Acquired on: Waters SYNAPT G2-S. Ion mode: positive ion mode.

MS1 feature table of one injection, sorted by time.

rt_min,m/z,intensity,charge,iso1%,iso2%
4.80,315.120,4.7e2,-,-,-
4.80,111.969,4.3e2,-,-,-
4.86,307.115,3.4e3,-,-,-
4.86,121.065,3.4e3,-,-,-
4.86,385.146,3.2e3,-,-,-
4.86,537.228,2.1e3,-,-,-
4.86,165.091,2.0e3,-,-,-
4.86,445.109,1.7e3,-,-,-
4.86,142.967,1.1e3,-,-,-
4.86,309.179,6.5e2,-,-,-
4.86,269.910,5.9e2,-,-,-
4.86,101.940,3.9e2,-,-,-
4.86,270.909,3.5e2,-,-,-
4.86,160.097,3.1e2,-,-,-
4.91,341.032,1.8e3,-,-,-
4.91,179.034,1.4e3,-,-,-
4.91,427.157,9.1e2,-,-,-
4.91,278.103,5.9e2,-,-,-
4.99,283.086,3.2e3,-,-,-
4.99,125.096,2.6e3,-,-,-
4.99,289.104,2.1e3,-,-,-
4.99,298.051,1.8e3,-,-,-
4.99,370.222,1.4e3,-,-,-
4.99,409.182,1.4e3,-,-,-
4.99,218.928,1.2e3,-,-,-
4.99,286.921,8.5e2,-,-,-
4.99,215.143,3.5e2,-,-,-
4.99,140.993,2.5e2,-,-,-
5.05,371.221,3.2e3,-,-,-
5.05,473.239,2.9e3,-,-,-
5.05,357.029,2.8e3,-,-,-
5.05,285.075,1.8e3,-,-,-
5.05,112.957,1.5e3,-,-,-
5.05,145.105,1.3e3,-,-,-
5.05,209.939,1.1e3,-,-,-
5.05,261.110,7.4e2,-,-,-
5.05,209.080,3.7e2,-,-,-
5.05,116.973,3.5e2,-,-,-
5.05,169.100,3.0e2,-,-,-
5.13,407.165,2.6e3,-,-,-
5.13,236.939,1.1e3,-,-,-
5.13,117.935,1.1e3,-,-,-
5.13,114.972,8.3e2,-,-,-
5.13,214.918,5.1e2,-,-,-
5.13,184.886,4.6e2,-,-,-
5.19,245.895,1.7e3,-,-,-
5.19,208.944,1.6e3,-,-,-
5.19,167.918,1.4e3,-,-,-
5.19,217.159,1.4e3,-,-,-
5.19,250.900,1.0e3,-,-,-
5.19,192.949,9.9e2,-,-,-
5.19,144.993,8.3e2,-,-,-
5.19,209.927,7.7e2,-,-,-
5.19,207.112,5.4e2,-,-,-
5.19,223.907,4.9e2,-,-,-
5.19,150.915,3.9e2,-,-,-
5.19,103.957,3.9e2,-,-,-
5.27,133.065,3.1e3,-,-,-
5.27,191.941,1.5e3,-,-,-
5.27,181.933,1.1e3,-,-,-
5.27,309.937,6.5e2,-,-,-
5.27,323.198,4.2e2,-,-,-
5.27,115.039,4.0e2,-,-,-
5.27,232.986,3.8e2,-,-,-
5.27,309.130,2.7e2,-,-,-
5.33,297.167,2.5e3,-,-,-
5.33,203.107,1.9e3,-,-,-
5.33,158.962,1.0e3,-,-,-
5.33,501.105,9.3e2,-,-,-
5.33,519.222,6.7e2,-,-,-
5.33,303.074,5.8e2,-,-,-
5.33,299.088,5.8e2,-,-,-
5.33,124.086,3.9e2,-,-,-
5.33,431.130,3.7e2,-,-,-
5.33,152.987,2.8e2,-,-,-
5.38,223.095,2.6e3,-,-,-
5.38,425.141,2.2e3,-,-,-
5.38,239.059,1.6e3,-,-,-
5.38,254.025,1.6e3,-,-,-
5.38,130.967,1.4e3,-,-,-
5.38,151.923,1.3e3,-,-,-
5.38,159.957,9.7e2,-,-,-
5.38,253.087,7.9e2,-,-,-
5.38,194.049,4.1e2,-,-,-
5.38,156.891,3.4e2,-,-,-
5.38,289.109,2.5e2,-,-,-
5.46,217.084,3.3e3,-,-,-
5.46,407.130,1.8e3,1,18,-
5.46,172.069,1.1e3,-,-,-
5.46,141.959,9.9e2,-,-,-
5.46,410.145,3.6e2,-,-,-
5.52,108.081,2.3e3,-,-,-
5.52,473.197,2.2e3,-,-,-
5.52,407.167,2.1e3,-,-,-
5.52,245.165,1.7e3,-,-,-
5.52,196.097,1.3e3,-,-,-
5.52,181.075,8.7e2,-,-,-
5.52,367.159,6.2e2,-,-,-
5.52,124.076,4.4e2,-,-,-
5.52,201.092,4.4e2,-,-,-
5.52,102.014,3.4e2,-,-,-
5.52,199.182,3.3e2,-,-,-
5.60,140.069,1.9e3,-,-,-
5.60,125.987,1.0e3,-,-,-
5.60,259.098,9.6e2,-,-,-
5.60,131.951,6.1e2,-,-,-
5.60,309.080,6.0e2,-,-,-
5.66,373.146,1.2e3,-,-,-
5.66,179.917,4.7e2,-,-,-
5.66,222.959,4.4e2,-,-,-
5.74,130.051,1.6e3,-,-,-
5.74,367.137,1.1e3,-,-,-
5.80,486.233,2.2e3,-,-,-
5.80,469.197,2.1e3,-,-,-
5.86,497.237,1.2e3,-,-,-
5.86,343.155,9.8e2,-,-,-
5.94,423.165,3.3e3,-,-,-
5.94,453.167,3.2e3,-,-,-
5.94,217.123,2.9e3,-,-,-
5.94,217.160,2.0e3,-,-,-
5.94,165.055,1.8e3,-,-,-
5.94,236.167,1.8e3,-,-,-
5.94,301.075,1.4e3,-,-,-
5.94,261.112,8.0e2,-,-,-
5.94,187.076,6.6e2,-,-,-
6.00,201.128,3.3e3,-,-,-
6.00,187.112,3.1e3,-,-,-
6.00,435.162,2.8e3,-,-,-
6.00,149.061,2.5e3,-,-,-
6.00,120.082,2.4e3,-,-,-
6.00,173.133,2.1e3,-,-,-
6.00,219.138,1.8e3,-,-,-
6.00,205.123,1.4e3,-,-,-
6.00,138.092,1.4e3,-,-,-
6.00,137.097,1.3e3,-,-,-
6.00,530.249,1.3e3,-,-,-
6.00,223.132,1.0e3,-,-,-
6.08,467.190,3.4e3,1,28,-
6.08,249.111,3.0e3,-,-,-
6.08,427.157,2.0e3,-,-,-
6.08,377.194,1.9e3,-,-,-
6.08,167.072,1.3e3,-,-,-
6.08,205.086,1.1e3,-,-,-
6.08,209.116,9.3e2,-,-,-
6.14,147.081,3.3e3,-,-,-
6.14,121.065,2.8e3,-,-,-
6.14,105.070,2.6e3,-,-,-
6.14,499.215,2.1e3,-,-,-
6.14,177.091,1.1e3,-,-,-
6.22,449.178,3.3e3,-,-,-
6.22,187.149,3.2e3,-,-,-
6.22,351.141,2.5e3,-,-,-
6.22,194.118,2.0e3,-,-,-
6.22,235.094,1.4e3,-,-,-
6.22,414.268,1.1e3,-,-,-
6.28,159.117,2.9e3,-,-,-
6.28,177.128,2.3e3,-,-,-
6.28,109.102,2.3e3,-,-,-
6.28,309.132,2.1e3,-,-,-
6.28,221.154,1.9e3,-,-,-
6.28,203.144,1.8e3,-,-,-
6.28,261.148,1.7e3,-,-,-
6.34,167.107,3.1e3,-,-,-
6.34,232.997,2.6e3,-,-,-
6.34,537.263,1.9e3,-,-,-
6.34,171.117,1.8e3,-,-,-
6.34,301.142,1.8e3,-,-,-
6.34,555.277,1.7e3,-,-,-
6.34,149.133,1.6e3,-,-,-
6.34,259.132,1.4e3,-,-,-
6.34,397.255,1.3e3,-,-,-
6.34,183.117,1.1e3,-,-,-
6.34,233.081,6.4e2,-,-,-
6.42,279.157,3.0e3,-,-,-
6.42,283.152,2.8e3,-,-,-
6.42,441.202,2.6e3,-,-,-
6.42,263.164,2.3e3,-,-,-
6.42,273.185,1.8e3,-,-,-
6.42,163.113,1.4e3,-,-,-
6.42,249.148,1.4e3,-,-,-
6.42,189.128,1.3e3,-,-,-
6.42,277.179,1.2e3,-,-,-
6.48,237.148,3.2e3,-,-,-
6.48,165.071,3.0e3,-,-,-
6.48,142.077,2.9e3,-,-,-
6.48,481.205,2.7e3,-,-,-
6.48,395.240,2.7e3,-,-,-
6.48,128.063,2.6e3,-,-,-
6.48,393.224,2.5e3,-,-,-
6.48,303.196,2.4e3,-,-,-
6.48,363.178,2.3e3,-,-,-
6.48,130.050,2.1e3,-,-,-
6.48,247.169,2.1e3,-,-,-
6.48,351.215,2.0e3,-,-,-
6.48,135.081,2.0e3,-,-,-
6.48,353.193,2.0e3,-,-,-
6.48,309.167,2.0e3,-,-,-
6.48,229.159,1.9e3,-,-,-
6.48,401.213,1.8e3,-,-,-
6.48,485.234,1.8e3,-,-,-
6.48,477.195,1.8e3,-,-,-
6.48,323.146,1.8e3,-,-,-
6.48,129.070,1.7e3,-,-,-
6.48,177.164,1.7e3,-,-,-
6.48,333.167,1.6e3,-,-,-
6.48,265.142,1.6e3,-,-,-
6.48,409.219,1.6e3,-,-,-
6.48,325.199,1.5e3,-,-,-
6.48,275.200,1.4e3,-,-,-
6.48,303.158,1.3e3,-,-,-
6.48,345.170,1.3e3,-,-,-
6.48,351.178,1.3e3,-,-,-
6.48,239.180,1.2e3,-,-,-
6.48,297.184,1.2e3,-,-,-
6.48,393.188,1.2e3,-,-,-
6.48,337.162,1.1e3,-,-,-
6.48,159.081,1.0e3,-,-,-
6.48,495.220,1.0e3,-,-,-
6.48,231.174,9.6e2,-,-,-
6.48,395.205,9.5e2,-,-,-
6.48,195.087,8.7e2,-,-,-
6.56,427.194,3.0e3,-,-,-
6.56,107.086,2.9e3,-,-,-
6.56,413.266,2.8e3,-,-,-
6.56,425.177,2.8e3,-,-,-
6.56,334.202,2.8e3,-,-,-
6.56,344.189,2.5e3,-,-,-
6.56,239.164,2.1e3,-,-,-
6.56,316.158,2.0e3,-,-,-
6.56,391.208,1.6e3,-,-,-
6.56,305.137,1.5e3,-,-,-
6.56,233.116,1.5e3,-,-,-
6.56,241.195,1.4e3,-,-,-
6.56,551.244,1.4e3,-,-,-
6.56,197.134,1.3e3,-,-,-
6.56,237.186,1.3e3,-,-,-
6.56,335.184,1.3e3,-,-,-
6.56,307.153,1.2e3,-,-,-
6.62,553.261,3.1e3,-,-,-
6.62,289.142,3.1e3,-,-,-
6.62,415.193,2.9e3,-,-,-
6.62,483.219,2.4e3,-,-,-
6.62,231.138,2.1e3,-,-,-
6.62,377.229,1.8e3,-,-,-
6.62,233.154,1.5e3,-,-,-
6.62,337.199,1.2e3,-,-,-
6.62,249.186,1.1e3,-,-,-
6.70,307.190,2.1e3,-,-,-
6.70,207.175,1.6e3,-,-,-
6.70,407.204,1.4e3,-,-,-
6.70,319.152,1.4e3,-,-,-
6.70,261.184,1.4e3,-,-,-
6.70,291.157,1.3e3,-,-,-
6.70,539.280,1.0e3,-,-,-
6.76,147.117,2.9e3,-,-,-
6.76,118.066,2.6e3,-,-,-
6.76,175.112,2.0e3,-,-,-
6.76,217.159,1.8e3,-,-,-
6.76,443.188,1.8e3,-,-,-
6.76,193.122,1.7e3,-,-,-
6.76,281.226,1.1e3,-,-,-
6.76,125.987,8.8e2,-,-,-
6.76,333.205,8.7e2,-,-,-
6.82,119.086,3.4e3,-,-,-
6.82,465.209,3.1e3,-,-,-
6.82,137.097,1.8e3,-,-,-
6.82,319.190,1.8e3,-,-,-
6.82,211.148,1.5e3,-,-,-
6.82,545.342,1.1e3,-,-,-
6.82,425.215,7.3e2,-,-,-
6.90,189.164,2.8e3,-,-,-
6.90,651.371,1.9e3,-,-,-
6.90,531.294,1.8e3,-,-,-
6.90,175.149,1.7e3,-,-,-
6.90,375.214,1.4e3,-,-,-
6.90,347.184,1.2e3,-,-,-
6.90,509.235,7.6e2,-,-,-
6.90,271.169,7.3e2,-,-,-
6.96,519.254,1.7e3,-,-,-
6.96,203.107,1.4e3,-,-,-
6.96,487.226,1.3e3,-,-,-
6.96,265.142,1.2e3,-,-,-
6.96,563.280,1.2e3,-,-,-
6.96,335.221,1.2e3,-,-,-
6.96,321.204,6.5e2,-,-,-
7.04,384.274,3.1e3,-,-,-
7.04,379.209,1.9e3,-,-,-
7.04,251.164,1.6e3,-,-,-
7.04,491.256,1.5e3,-,-,-
7.04,467.222,9.5e2,-,-,-
7.10,468.271,3.3e3,-,-,-
7.10,391.283,1.9e3,-,-,-
7.10,163.149,1.4e3,-,-,-
7.10,267.173,1.3e3,-,-,-
7.10,417.151,1.1e3,-,-,-
7.10,301.155,1.1e3,-,-,-
7.10,523.284,8.7e2,-,-,-
7.10,190.933,6.5e2,-,-,-
7.18,250.178,3.1e3,-,-,-
7.18,321.258,2.2e3,-,-,-
7.24,115.055,2.9e3,-,-,-
7.24,339.178,2.8e3,-,-,-
7.24,152.062,2.4e3,-,-,-
7.24,185.133,2.4e3,-,-,-
7.24,157.102,2.4e3,-,-,-
7.24,245.153,2.4e3,-,-,-
7.24,183.117,1.6e3,-,-,-
7.24,443.226,1.3e3,-,-,-
7.24,479.263,1.1e3,-,-,-
7.24,635.374,8.2e2,-,-,-
7.24,471.259,7.7e2,-,-,-
7.24,437.252,5.7e2,-,-,-
7.30,455.223,3.1e3,-,-,-
7.30,439.229,1.8e3,-,-,-
7.30,281.185,1.0e3,-,-,-
7.30,287.099,6.8e2,-,-,-
7.30,371.180,4.3e2,-,-,-
7.30,410.288,4.0e2,-,-,-
7.30,305.249,3.3e2,-,-,-
7.38,395.165,1.4e3,-,-,-
7.38,495.255,1.2e3,-,-,-
7.38,371.163,7.3e2,-,-,-
7.44,468.270,3.3e3,-,-,-
7.44,359.181,1.4e3,-,-,-
7.44,117.960,8.6e2,-,-,-
7.44,504.274,6.4e2,-,-,-
7.52,392.280,2.9e3,-,-,-
7.52,464.281,1.1e3,1,35,-
7.52,507.257,7.9e2,-,-,-
7.52,299.125,6.5e2,-,-,-
7.52,231.139,6.4e2,-,-,-
7.52,149.024,5.9e2,-,-,-
7.52,315.157,5.3e2,-,-,-
7.52,505.273,4.4e2,-,-,-
7.52,280.097,2.3e2,-,-,-
7.58,537.303,3.3e3,1,26,-
7.58,463.233,2.6e3,-,-,-
7.58,371.160,7.0e2,-,-,-
7.58,497.269,6.7e2,-,-,-
7.58,268.264,6.6e2,-,-,-
7.58,471.231,5.3e2,-,-,-
7.58,431.239,3.6e2,-,-,-
7.58,251.124,1.9e2,-,-,-
7.66,329.173,1.9e3,-,-,-
7.66,277.179,4.7e2,-,-,-
7.66,195.088,4.3e2,-,-,-
7.72,350.254,2.3e3,1,30,-
7.72,447.234,1.3e3,-,-,-
7.72,403.209,1.0e3,-,-,-
7.72,181.073,4.5e2,-,-,-
7.72,215.124,4.2e2,-,-,-
7.72,116.972,2.9e2,-,-,-
7.77,323.147,2.5e3,-,-,-
7.77,219.174,1.5e3,-,-,-
7.77,293.172,8.0e2,-,-,-
7.77,443.203,7.9e2,-,-,-
7.77,140.994,6.3e2,-,-,-
7.77,463.266,5.0e2,-,-,-
7.77,287.163,4.3e2,-,-,-
7.77,201.956,4.0e2,-,-,-
7.77,575.283,3.4e2,-,-,-
7.77,359.220,3.0e2,-,-,-
7.77,339.158,2.3e2,-,-,-
7.85,379.246,4.0e2,-,-,-
7.91,141.984,1.9e3,-,-,-
7.91,258.279,1.4e3,-,-,-
7.91,235.167,7.8e2,-,-,-
7.91,361.142,2.7e2,-,-,-
7.99,329.230,1.2e3,-,-,-
7.99,293.209,1.1e3,-,-,-
7.99,245.152,6.7e2,-,-,-
7.99,157.084,2.8e2,-,-,-
7.99,125.971,2.7e2,-,-,-
7.99,145.956,1.9e2,-,-,-
8.04,345.204,2.1e3,-,-,-
8.04,323.161,7.5e2,-,-,-
8.04,101.965,4.6e2,-,-,-
8.04,132.056,3.0e2,-,-,-
8.04,291.193,2.9e2,-,-,-
8.04,268.299,2.0e2,-,-,-
8.04,405.175,1.7e2,-,-,-
8.12,337.104,2.7e3,-,-,-
8.12,115.965,1.8e3,-,-,-
8.12,351.213,9.2e2,-,-,-
8.12,259.168,5.5e2,-,-,-
8.12,325.198,3.7e2,-,-,-
8.12,215.090,2.6e2,-,-,-
8.12,229.069,2.4e2,-,-,-
8.12,133.932,2.2e2,-,-,-
8.12,331.185,1.8e2,-,-,-
8.18,375.214,2.8e3,-,-,-
8.18,175.133,5.7e2,-,-,-
8.18,327.191,2.9e2,-,-,-
8.18,303.104,1.8e2,-,-,-
8.24,241.178,2.4e3,-,-,-
8.24,249.183,1.3e3,-,-,-
8.24,137.989,3.4e2,-,-,-
8.24,178.123,2.4e2,-,-,-
8.24,104.071,2.2e2,-,-,-
8.24,295.228,2.0e2,-,-,-
